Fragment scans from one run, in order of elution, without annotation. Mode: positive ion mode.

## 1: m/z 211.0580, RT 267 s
{"m_z": [56.963, 80.947, 84.961, 112.993, 119.052, 140.107, 162.904, 162.949, 164.960, 164.982, 165.886, 174.924, 178.879, 178.964, 192.849, 192.938, 196.966, 211.055],
 "rel_int": [20, 38, 45, 28, 11, 21, 72, 3, 31, 3, 39, 18, 27, 29, 48, 57, 19, 100]}

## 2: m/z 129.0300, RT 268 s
{"m_z": [56.942, 84.959, 85.013, 96.937, 97.004, 97.087, 100.932, 100.954, 100.992, 101.006, 101.936, 107.939, 109.026, 109.047, 111.040, 112.989, 115.013, 129.031],
 "rel_int": [7, 23, 3, 5, 8, 2, 9, 4, 4, 8, 2, 3, 11, 2, 1, 2, 3, 100]}

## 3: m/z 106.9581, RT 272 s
{"m_z": [59.008, 74.931, 74.964, 75.002, 75.046, 77.017, 77.039, 78.962, 78.980, 88.952, 88.991, 89.016, 92.957, 97.957, 106.959],
 "rel_int": [18, 100, 3, 22, 3, 40, 2, 19, 3, 4, 21, 46, 4, 12, 46]}

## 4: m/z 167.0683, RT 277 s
{"m_z": [84.960, 86.934, 88.952, 88.980, 98.988, 99.954, 102.930, 102.942, 103.016, 105.013, 120.956, 121.009, 121.087, 135.020, 136.984, 138.967, 139.095, 139.919],
 "rel_int": [45, 15, 20, 12, 23, 15, 13, 16, 11, 16, 100, 27, 20, 24, 29, 18, 10, 20]}

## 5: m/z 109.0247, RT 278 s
{"m_z": [58.954, 76.928, 79.015, 79.056, 80.990, 89.975, 90.979, 96.992, 107.010, 109.025],
 "rel_int": [12, 66, 45, 1, 10, 6, 30, 2, 3, 100]}

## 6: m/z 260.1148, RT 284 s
{"m_z": [57.033, 61.038, 211.933, 224.009, 225.865, 227.844, 235.889, 242.102, 244.861, 244.896, 250.878, 250.905, 260.115],
 "rel_int": [2, 4, 3, 1, 4, 3, 6, 2, 6, 5, 3, 12, 100]}

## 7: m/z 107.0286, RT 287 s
{"m_z": [59.007, 74.930, 75.002, 75.025, 76.930, 77.018, 78.924, 78.985, 79.052, 88.952, 89.017],
 "rel_int": [100, 55, 38, 2, 2, 7, 6, 6, 10, 8, 9]}

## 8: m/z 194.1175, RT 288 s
{"m_z": [89.058, 130.962, 135.042, 161.916, 161.940, 161.982, 162.018, 163.921, 176.035, 176.142, 187.923, 187.989, 194.118],
 "rel_int": [8, 3, 4, 7, 1, 1, 1, 1, 14, 7, 20, 1, 100]}

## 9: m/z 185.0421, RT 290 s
{"m_z": [55.054, 118.985, 119.015, 120.955, 121.004, 122.969, 134.893, 134.941, 136.987, 138.926, 138.966, 152.979, 154.980, 166.928, 166.951, 166.996, 178.032, 185.042],
 "rel_int": [16, 19, 21, 76, 12, 60, 35, 11, 100, 17, 23, 59, 25, 17, 13, 66, 12, 12]}

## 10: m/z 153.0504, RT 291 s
{"m_z": [60.074, 74.932, 75.004, 88.952, 102.944, 103.014, 104.960, 105.009, 106.951, 107.027, 111.048, 116.932, 120.953, 120.981, 121.005, 122.969, 127.927, 136.040],
 "rel_int": [19, 14, 18, 46, 15, 14, 23, 63, 15, 28, 14, 15, 100, 10, 44, 58, 27, 12]}

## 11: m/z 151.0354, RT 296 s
{"m_z": [59.016, 62.942, 74.934, 75.001, 88.961, 88.999, 90.973, 93.010, 95.011, 103.013, 114.966, 118.921, 119.011, 121.009, 132.902, 133.023, 133.897, 151.036],
 "rel_int": [31, 11, 4, 21, 6, 26, 16, 12, 18, 100, 6, 20, 26, 11, 7, 25, 6, 10]}

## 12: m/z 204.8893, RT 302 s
{"m_z": [124.965, 132.962, 133.026, 142.931, 144.978, 154.976, 155.010, 167.935, 168.960, 172.914, 172.987, 173.013, 186.898, 186.937, 186.970, 187.002, 188.894, 204.888],
 "rel_int": [7, 3, 2, 21, 10, 18, 1, 7, 6, 8, 95, 21, 7, 9, 18, 97, 3, 100]}

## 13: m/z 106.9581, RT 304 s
{"m_z": [59.008, 59.033, 59.047, 74.930, 75.002, 75.909, 77.019, 77.039, 78.954, 88.953, 88.981, 89.019, 89.040],
 "rel_int": [100, 5, 2, 79, 56, 1, 12, 3, 3, 35, 5, 44, 6]}

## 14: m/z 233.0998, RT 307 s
{"m_z": [80.949, 97.119, 122.958, 168.956, 184.917, 187.049, 193.000, 198.916, 200.983, 201.010, 201.067, 214.877, 214.901, 214.965, 233.100],
 "rel_int": [7, 1, 1, 10, 4, 7, 3, 9, 11, 1, 3, 1, 16, 7, 100]}

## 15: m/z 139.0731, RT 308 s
{"m_z": [56.964, 74.930, 75.097, 76.928, 88.952, 88.970, 89.018, 92.968, 94.994, 102.998, 105.012, 106.985, 108.969, 119.017, 120.922, 121.003, 121.044, 134.941],
 "rel_int": [5, 100, 5, 17, 24, 5, 10, 9, 9, 9, 8, 6, 8, 5, 16, 32, 7, 10]}

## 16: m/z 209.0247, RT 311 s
{"m_z": [56.966, 60.079, 84.958, 86.954, 93.072, 96.996, 112.989, 115.007, 118.947, 122.083, 128.965, 133.042, 171.032, 172.958, 173.050, 176.962, 190.854, 190.945],
 "rel_int": [59, 32, 39, 43, 17, 38, 36, 100, 55, 52, 33, 11, 16, 35, 35, 22, 15, 42]}

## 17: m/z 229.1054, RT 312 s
{"m_z": [70.065, 84.962, 104.066, 116.069, 136.931, 155.903, 164.962, 164.985, 174.879, 178.927, 178.973, 192.989, 196.856, 210.909, 210.934, 210.974, 211.058, 229.106],
 "rel_int": [15, 18, 18, 21, 35, 20, 12, 17, 18, 15, 45, 15, 37, 11, 17, 24, 10, 100]}

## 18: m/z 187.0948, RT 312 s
{"m_z": [74.929, 96.081, 98.987, 99.016, 112.098, 119.008, 122.955, 136.931, 136.962, 138.980, 139.016, 154.944, 154.978, 168.993, 187.094],
 "rel_int": [6, 10, 16, 1, 4, 5, 10, 26, 1, 31, 1, 11, 15, 11, 100]}

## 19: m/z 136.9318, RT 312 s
{"m_z": [118.917, 118.988, 119.010, 136.931],
 "rel_int": [9, 12, 24, 100]}

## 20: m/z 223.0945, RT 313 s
{"m_z": [55.057, 84.958, 86.095, 118.040, 125.021, 127.979, 142.928, 160.975, 172.936, 172.953, 173.049, 175.027, 177.041, 177.892, 178.901, 190.883, 190.945, 223.096],
 "rel_int": [11, 17, 3, 11, 8, 3, 6, 2, 12, 11, 2, 16, 5, 11, 6, 5, 14, 100]}

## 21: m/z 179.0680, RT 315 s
{"m_z": [68.981, 73.027, 76.927, 84.959, 88.966, 100.035, 103.018, 104.899, 114.966, 116.992, 118.985, 131.006, 136.932, 151.035, 160.096, 160.940, 161.021, 179.066],
 "rel_int": [17, 42, 23, 100, 18, 16, 16, 38, 22, 59, 19, 62, 24, 21, 17, 19, 15, 16]}

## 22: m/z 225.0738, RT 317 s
{"m_z": [56.965, 84.960, 85.978, 129.022, 132.977, 137.040, 137.055, 139.016, 144.977, 145.015, 160.937, 170.931, 179.066, 188.926, 188.942, 192.939, 206.894, 225.074],
 "rel_int": [26, 65, 19, 27, 39, 21, 24, 34, 28, 57, 62, 20, 33, 36, 22, 100, 25, 39]}

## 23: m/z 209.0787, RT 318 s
{"m_z": [74.932, 83.046, 83.061, 83.086, 84.960, 90.903, 115.922, 116.929, 116.984, 121.061, 130.986, 150.060, 172.955, 172.986, 209.078],
 "rel_int": [43, 76, 12, 4, 79, 33, 35, 100, 2, 31, 10, 24, 51, 4, 77]}

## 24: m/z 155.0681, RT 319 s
{"m_z": [73.076, 75.003, 76.997, 78.964, 83.049, 90.904, 90.982, 95.008, 98.986, 105.002, 106.953, 106.996, 109.024, 118.920, 123.003, 123.065, 136.932, 142.973],
 "rel_int": [9, 10, 16, 7, 10, 22, 31, 100, 11, 12, 12, 13, 7, 30, 29, 7, 48, 12]}

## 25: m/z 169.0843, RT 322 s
{"m_z": [56.964, 88.997, 103.015, 108.970, 109.065, 118.921, 118.963, 119.007, 122.951, 123.014, 123.028, 123.081, 133.023, 136.932, 139.001, 141.039, 151.006, 169.082],
 "rel_int": [10, 10, 5, 4, 5, 50, 4, 10, 5, 18, 8, 6, 5, 100, 5, 5, 5, 5]}

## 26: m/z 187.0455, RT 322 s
{"m_z": [68.982, 118.919, 118.963, 119.011, 120.980, 124.965, 125.043, 132.899, 136.932, 138.980, 140.923, 142.965, 150.989, 151.024, 154.977, 156.990, 168.948, 168.989],
 "rel_int": [100, 21, 7, 7, 6, 18, 9, 7, 73, 48, 8, 13, 7, 9, 6, 6, 9, 9]}

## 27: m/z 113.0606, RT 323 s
{"m_z": [55.052, 56.963, 64.954, 67.053, 68.982, 71.928, 76.928, 76.998, 78.983, 78.999, 80.919, 80.944, 84.080, 84.962, 84.991, 92.965, 95.003, 97.064],
 "rel_int": [56, 36, 39, 11, 41, 21, 55, 15, 29, 4, 16, 31, 37, 100, 7, 28, 21, 38]}

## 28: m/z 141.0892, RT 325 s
{"m_z": [76.927, 77.000, 78.980, 79.013, 79.066, 84.957, 88.958, 90.980, 92.955, 95.008, 95.085, 104.958, 108.978, 109.021, 120.957, 122.873, 122.948, 123.152],
 "rel_int": [100, 9, 7, 84, 4, 15, 16, 52, 22, 65, 80, 10, 26, 36, 11, 21, 36, 3]}

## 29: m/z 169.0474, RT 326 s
{"m_z": [68.980, 84.959, 95.007, 101.010, 106.971, 107.031, 108.912, 118.921, 122.952, 125.952, 133.028, 136.932, 137.020, 138.979, 150.946, 151.009, 151.029, 160.984],
 "rel_int": [7, 6, 11, 6, 6, 5, 8, 44, 13, 10, 15, 100, 6, 12, 7, 6, 7, 5]}

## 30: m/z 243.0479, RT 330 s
{"m_z": [80.950, 84.956, 118.065, 132.090, 138.999, 153.022, 166.893, 172.931, 175.955, 178.881, 178.931, 186.945, 195.004, 196.964, 206.928, 210.952, 224.904, 224.942],
 "rel_int": [48, 10, 49, 38, 100, 45, 39, 16, 20, 66, 38, 82, 100, 14, 49, 19, 33, 80]}

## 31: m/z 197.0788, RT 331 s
{"m_z": [69.069, 98.982, 106.982, 115.052, 116.909, 120.944, 122.941, 133.025, 135.030, 136.930, 146.935, 146.959, 152.072, 162.963, 164.069, 167.112, 174.873, 178.912],
 "rel_int": [35, 12, 39, 52, 24, 53, 36, 77, 57, 100, 35, 95, 13, 51, 21, 11, 16, 33]}

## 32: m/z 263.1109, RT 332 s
{"m_z": [84.956, 175.935, 198.979, 203.053, 212.904, 217.039, 226.983, 228.952, 230.892, 230.973, 231.011, 239.884, 244.912, 244.966, 246.897, 249.863, 253.918, 263.110],
 "rel_int": [7, 23, 14, 7, 3, 7, 9, 13, 22, 23, 9, 2, 8, 8, 23, 3, 13, 100]}

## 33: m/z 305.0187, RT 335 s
{"m_z": [84.996, 98.975, 127.006, 150.970, 152.946, 155.003, 166.997, 168.978, 169.019, 190.097, 197.013, 198.992, 215.021, 240.953, 254.893, 261.135, 273.094, 287.129],
 "rel_int": [20, 9, 7, 41, 4, 7, 5, 4, 91, 3, 100, 20, 17, 3, 4, 11, 11, 69]}

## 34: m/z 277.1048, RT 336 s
{"m_z": [56.963, 84.996, 134.937, 144.977, 145.017, 169.012, 189.044, 194.860, 194.873, 197.013, 198.931, 199.014, 208.924, 226.910, 233.069, 241.937, 248.943, 259.112],
 "rel_int": [18, 19, 12, 15, 86, 13, 100, 19, 9, 23, 16, 10, 12, 33, 75, 12, 10, 13]}

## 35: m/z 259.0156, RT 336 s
{"m_z": [68.983, 84.995, 124.989, 126.967, 127.006, 150.866, 150.972, 169.014, 172.844, 176.895, 178.884, 192.885, 194.859, 194.999, 196.906, 197.011, 240.953, 241.080],
 "rel_int": [19, 66, 47, 18, 21, 15, 100, 31, 13, 19, 11, 32, 35, 20, 12, 27, 11, 17]}

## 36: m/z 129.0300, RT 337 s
{"m_z": [56.941, 83.005, 83.048, 84.961, 85.013, 97.005, 97.041, 99.012, 99.046, 100.932, 100.988, 107.878, 111.040, 115.015, 126.907, 129.031],
 "rel_int": [2, 7, 1, 26, 9, 17, 1, 6, 1, 5, 1, 2, 4, 3, 3, 100]}

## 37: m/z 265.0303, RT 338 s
{"m_z": [74.929, 86.980, 87.041, 91.013, 132.986, 133.026, 136.930, 146.899, 146.995, 158.965, 161.037, 170.930, 171.001, 175.032, 185.035, 196.878, 203.025, 218.872],
 "rel_int": [34, 41, 56, 29, 38, 38, 32, 87, 37, 69, 48, 35, 51, 29, 55, 58, 100, 54]}

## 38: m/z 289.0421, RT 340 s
{"m_z": [68.983, 83.034, 84.962, 127.024, 140.923, 153.040, 171.011, 180.994, 182.975, 183.015, 188.071, 199.046, 205.015, 218.952, 220.885, 225.045, 252.955, 270.906],
 "rel_int": [32, 100, 67, 82, 42, 39, 45, 48, 34, 32, 44, 59, 30, 48, 39, 35, 67, 61]}

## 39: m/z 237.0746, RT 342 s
{"m_z": [84.960, 116.999, 130.888, 139.001, 160.900, 172.931, 172.996, 176.895, 177.052, 186.826, 186.979, 190.939, 191.003, 192.941, 200.961, 204.885, 218.939, 219.001],
 "rel_int": [100, 45, 43, 21, 99, 36, 58, 48, 26, 22, 22, 40, 39, 83, 51, 97, 97, 39]}

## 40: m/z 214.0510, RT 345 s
{"m_z": [54.937, 85.962, 133.909, 135.943, 140.916, 147.041, 149.941, 151.922, 159.942, 163.961, 164.959, 165.978, 170.932, 179.927, 180.928, 195.907, 195.996, 196.984],
 "rel_int": [18, 77, 15, 21, 15, 35, 14, 100, 27, 54, 19, 38, 36, 19, 70, 35, 10, 28]}

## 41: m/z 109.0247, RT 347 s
{"m_z": [56.963, 76.928, 79.014, 81.068, 81.115, 84.960, 90.982, 92.981, 101.009, 107.005, 109.024],
 "rel_int": [8, 43, 22, 12, 1, 4, 10, 3, 4, 2, 100]}

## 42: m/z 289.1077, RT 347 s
{"m_z": [110.992, 127.029, 136.934, 143.014, 154.980, 191.959, 193.972, 199.045, 220.884, 224.905, 224.924, 234.883, 238.891, 238.917, 238.942, 245.099, 278.836, 289.105],
 "rel_int": [9, 6, 10, 8, 12, 24, 12, 9, 9, 16, 15, 26, 10, 9, 11, 11, 6, 100]}

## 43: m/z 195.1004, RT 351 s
{"m_z": [61.038, 82.938, 84.960, 89.999, 130.962, 144.941, 145.006, 148.952, 158.960, 162.903, 162.953, 162.994, 170.019, 175.933, 177.031, 177.897, 185.900, 195.101],
 "rel_int": [2, 4, 13, 3, 3, 4, 5, 6, 6, 3, 7, 5, 8, 4, 15, 1, 6, 100]}

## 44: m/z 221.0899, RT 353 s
{"m_z": [60.948, 61.027, 84.959, 90.973, 99.044, 109.061, 138.999, 175.891, 197.873, 202.960, 203.002, 221.087],
 "rel_int": [23, 57, 28, 11, 24, 40, 25, 7, 69, 34, 14, 100]}

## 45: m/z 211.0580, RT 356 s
{"m_z": [57.068, 76.927, 80.949, 84.960, 116.911, 134.943, 146.935, 148.968, 156.983, 157.017, 161.942, 165.009, 167.038, 172.939, 178.931, 190.943, 192.950, 193.101],
 "rel_int": [8, 6, 25, 100, 29, 18, 11, 14, 7, 15, 6, 11, 6, 28, 16, 12, 32, 4]}

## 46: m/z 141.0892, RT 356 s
{"m_z": [76.925, 78.964, 79.013, 109.025, 136.928],
 "rel_int": [100, 39, 74, 53, 69]}

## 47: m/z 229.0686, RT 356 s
{"m_z": [56.964, 110.062, 116.071, 136.931, 140.071, 149.942, 150.970, 152.978, 164.968, 190.940, 192.991, 193.990, 196.856, 196.878, 196.987, 201.955, 211.003, 229.068],
 "rel_int": [14, 15, 9, 10, 33, 32, 11, 16, 11, 10, 41, 9, 18, 31, 21, 14, 35, 100]}

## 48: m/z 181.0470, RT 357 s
{"m_z": [53.936, 56.964, 72.986, 84.959, 88.955, 104.995, 108.044, 116.932, 116.977, 121.008, 124.052, 125.905, 126.965, 133.005, 134.942, 137.019, 148.917, 162.935],
 "rel_int": [3, 5, 5, 100, 2, 3, 7, 22, 6, 7, 2, 4, 3, 5, 27, 3, 3, 11]}

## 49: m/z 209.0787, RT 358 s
{"m_z": [52.940, 73.027, 84.962, 88.952, 149.155, 162.971, 163.014, 164.945, 172.931, 190.968, 209.078],
 "rel_int": [4, 26, 3, 18, 2, 8, 8, 7, 6, 20, 100]}

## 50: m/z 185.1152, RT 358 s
{"m_z": [104.970, 106.973, 107.084, 109.054, 111.014, 112.971, 120.949, 121.006, 121.038, 122.965, 136.984, 138.980, 152.905, 152.979, 153.042, 154.985, 164.946, 185.114],
 "rel_int": [7, 14, 17, 19, 10, 14, 5, 11, 1, 9, 52, 18, 30, 59, 1, 23, 6, 100]}

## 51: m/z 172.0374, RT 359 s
{"m_z": [82.960, 84.960, 135.055, 138.003, 153.025, 153.981, 156.189, 156.205, 172.037],
 "rel_int": [8, 5, 2, 10, 7, 2, 3, 2, 100]}

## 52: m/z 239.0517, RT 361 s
{"m_z": [56.965, 84.960, 100.031, 105.033, 112.893, 143.040, 160.937, 163.074, 174.952, 181.082, 182.967, 183.906, 188.898, 206.886, 206.945, 218.911, 220.913, 221.077],
 "rel_int": [23, 66, 38, 66, 34, 59, 100, 16, 26, 25, 51, 16, 45, 24, 21, 19, 29, 22]}

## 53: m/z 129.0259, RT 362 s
{"m_z": [56.941, 56.964, 65.981, 68.983, 75.001, 76.997, 79.014, 82.979, 83.009, 84.961, 85.019, 96.896, 97.005, 100.935, 100.957, 109.021, 115.015, 118.920],
 "rel_int": [20, 13, 6, 31, 8, 4, 4, 6, 20, 51, 17, 5, 100, 7, 9, 6, 5, 8]}

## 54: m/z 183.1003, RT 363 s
{"m_z": [68.982, 69.071, 84.959, 86.955, 88.998, 93.009, 94.992, 117.932, 118.919, 118.974, 132.979, 133.006, 133.023, 136.932, 139.059, 147.045, 152.120, 154.889],
 "rel_int": [17, 9, 12, 6, 10, 5, 14, 5, 35, 6, 5, 5, 26, 100, 9, 11, 9, 6]}

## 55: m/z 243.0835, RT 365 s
{"m_z": [56.966, 74.934, 84.961, 147.013, 153.024, 165.093, 178.880, 178.933, 178.970, 182.897, 192.991, 206.889, 206.929, 210.971, 210.997, 224.907, 224.947, 243.085],
 "rel_int": [20, 13, 24, 15, 14, 16, 12, 16, 16, 17, 12, 19, 22, 12, 12, 29, 17, 100]}

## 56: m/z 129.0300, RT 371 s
{"m_z": [56.942, 68.982, 76.998, 78.924, 79.014, 84.960, 85.014, 87.044, 88.954, 96.896, 97.004, 97.039, 107.133, 111.139, 111.994, 118.916],
 "rel_int": [3, 33, 12, 14, 12, 43, 10, 5, 8, 6, 100, 2, 1, 3, 8, 3]}

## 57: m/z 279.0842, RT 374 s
{"m_z": [97.066, 145.016, 196.900, 200.906, 202.990, 212.882, 214.913, 217.100, 217.117, 224.973, 228.888, 228.968, 232.877, 233.076, 233.881, 246.901, 260.926, 279.085],
 "rel_int": [12, 18, 31, 24, 12, 11, 21, 31, 24, 19, 12, 37, 21, 54, 33, 18, 38, 100]}

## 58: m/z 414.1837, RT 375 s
{"m_z": [72.081, 188.016, 188.082, 231.885, 265.122, 266.021, 301.055, 301.100, 304.874, 311.348, 322.189, 327.922, 331.811, 333.828, 339.872, 349.967, 350.840, 360.909],
 "rel_int": [6, 20, 4, 5, 26, 6, 5, 100, 4, 8, 6, 4, 6, 11, 6, 4, 9, 9]}

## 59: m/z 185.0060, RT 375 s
{"m_z": [105.010, 116.947, 148.960, 152.950, 152.982, 159.937, 166.936, 166.958, 166.993, 167.055, 167.118, 170.985, 185.008],
 "rel_int": [1, 5, 3, 5, 15, 4, 5, 6, 24, 11, 1, 4, 100]}

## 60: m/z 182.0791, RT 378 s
{"m_z": [108.003, 136.867, 136.933, 147.960, 150.005, 164.050, 165.907, 166.024, 166.046, 168.022, 182.079],
 "rel_int": [1, 1, 10, 4, 5, 3, 7, 7, 4, 8, 100]}

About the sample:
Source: Mus musculus
Mass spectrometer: 6545 Q-TOF LC/MS
Latitude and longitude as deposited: 40.00 N, 83.02 W
Treatment: IL-4 engineered extracellular vesicles
Material: bronchoalveolar lavage fluid
Extract: chloroform-methanol-water (1:3:1)
Health: ARDS (acute respiratory distress syndrome)
Study: Untargeted metabolomics of mice BALF (treatment of ARDS with EVs)
Repository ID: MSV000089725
